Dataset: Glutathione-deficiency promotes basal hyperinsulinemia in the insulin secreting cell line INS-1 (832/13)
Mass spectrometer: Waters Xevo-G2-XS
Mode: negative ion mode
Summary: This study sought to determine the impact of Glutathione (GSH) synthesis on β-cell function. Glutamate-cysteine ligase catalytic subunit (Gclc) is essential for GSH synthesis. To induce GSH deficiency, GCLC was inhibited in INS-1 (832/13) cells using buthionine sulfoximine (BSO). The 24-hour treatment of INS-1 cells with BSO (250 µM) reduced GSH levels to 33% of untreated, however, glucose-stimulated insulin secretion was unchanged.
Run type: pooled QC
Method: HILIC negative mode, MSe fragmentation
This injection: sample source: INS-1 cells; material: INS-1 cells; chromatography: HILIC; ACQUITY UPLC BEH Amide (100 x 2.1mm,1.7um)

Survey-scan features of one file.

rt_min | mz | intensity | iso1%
6.55 | 455.095 | 2.4e4 | -
6.55 | 358.090 | 7.5e3 | -
6.55 | 247.970 | 6.3e3 | -
6.55 | 434.144 | 5.4e3 | -
6.55 | 71.013 | 5.2e3 | -
6.55 | 629.310 | 3.5e3 | -
6.55 | 327.002 | 3.4e3 | -
6.57 | 302.100 | 2.5e4 | -
6.57 | 376.453 | 1.5e4 | -
6.57 | 531.118 | 9.6e3 | -
6.57 | 506.206 | 6.6e3 | -
6.57 | 992.472 | 5.3e3 | 100
6.57 | 156.011 | 5.3e3 | -
6.57 | 553.102 | 3.2e3 | -
6.57 | 840.993 | 2.8e3 | 121
6.57 | 171.005 | 2.7e3 | -
6.57 | 159.009 | 2.3e3 | -
6.57 | 384.086 | 2.2e3 | -
6.59 | 407.166 | 1.1e4 | -
6.59 | 550.142 | 6.4e3 | -
6.59 | 690.317 | 4.4e3 | -
6.59 | 160.060 | 3.9e3 | -
6.59 | 346.976 | 3.4e3 | -
6.59 | 582.218 | 2.6e3 | -
6.60 | 352.996 | 6.9e4 | 10
6.60 | 356.991 | 2.4e4 | -
6.60 | 502.180 | 7.0e3 | -
6.60 | 318.131 | 5.1e3 | -
6.62 | 225.098 | 2.8e4 | -
6.62 | 382.098 | 5.4e3 | -
6.62 | 421.074 | 5.0e3 | -
6.62 | 135.970 | 2.5e3 | -
6.64 | 463.173 | 7.3e4 | -
6.64 | 321.131 | 1.8e4 | -
6.64 | 462.176 | 1.4e4 | -
6.64 | 536.219 | 2.1e3 | -
6.65 | 316.114 | 1.1e4 | 19
6.65 | 254.990 | 9.6e3 | -
6.65 | 920.956 | 7.3e3 | -
6.65 | 333.059 | 3.9e3 | -
6.65 | 368.123 | 3.3e3 | -
6.67 | 188.960 | 6.7e3 | -
6.67 | 468.032 | 3.7e3 | -
6.67 | 266.939 | 3.4e3 | -
6.67 | 477.150 | 2.4e3 | -
6.69 | 218.067 | 6.2e4 | 8
6.69 | 200.056 | 3.8e4 | -
6.69 | 128.034 | 3.0e4 | 7
6.69 | 391.133 | 2.1e4 | -
6.69 | 78.957 | 1.4e4 | -
6.69 | 319.135 | 4.6e3 | -
6.69 | 168.027 | 4.4e3 | -
6.69 | 387.149 | 3.8e3 | -
6.69 | 230.065 | 3.4e3 | -
6.69 | 274.055 | 2.6e3 | -
6.71 | 532.189 | 3.4e4 | 22
6.71 | 233.078 | 1.6e4 | -
6.71 | 260.076 | 5.3e3 | -
6.71 | 565.091 | 3.4e3 | -
6.72 | 428.214 | 2.0e4 | 20
6.72 | 879.892 | 1.7e4 | -
6.72 | 439.154 | 1.2e4 | -
6.72 | 880.390 | 7.9e3 | -
6.72 | 492.189 | 3.7e3 | -
6.72 | 246.936 | 2.1e3 | -
6.74 | 1144.237 | 3.0e4 | 210
6.74 | 442.154 | 7.9e3 | 21
6.74 | 423.276 | 6.1e3 | -
6.74 | 422.272 | 5.8e3 | -
6.74 | 471.182 | 2.9e3 | -
6.76 | 396.116 | 1.5e4 | -
6.76 | 405.151 | 1.2e4 | -
6.76 | 483.183 | 3.4e3 | -
6.77 | 508.145 | 4.7e3 | 34
6.77 | 212.339 | 3.4e3 | -
6.77 | 349.163 | 3.3e3 | -
6.77 | 432.119 | 2.5e3 | -
6.77 | 339.201 | 2.4e3 | -
6.79 | 398.128 | 2.7e4 | 17
6.79 | 156.895 | 6.1e3 | -
6.79 | 573.219 | 3.9e3 | 36
6.79 | 434.993 | 3.1e3 | -
6.79 | 363.958 | 2.6e3 | -
6.79 | 177.880 | 2.3e3 | -
6.81 | 398.124 | 2.6e4 | 18
6.81 | 240.870 | 1.8e4 | -
6.81 | 238.869 | 1.3e4 | -
6.81 | 237.870 | 1.1e4 | -
6.81 | 234.873 | 9.9e3 | -
6.81 | 162.892 | 8.1e3 | -
6.81 | 239.870 | 7.3e3 | -
6.81 | 236.870 | 6.7e3 | -
6.81 | 522.204 | 5.5e3 | 25
6.81 | 160.891 | 5.4e3 | -
6.81 | 159.892 | 5.0e3 | -
6.81 | 158.893 | 4.2e3 | -
6.81 | 454.112 | 3.5e3 | -
6.81 | 164.894 | 2.9e3 | -
6.81 | 161.893 | 2.6e3 | -
6.81 | 407.984 | 2.5e3 | -
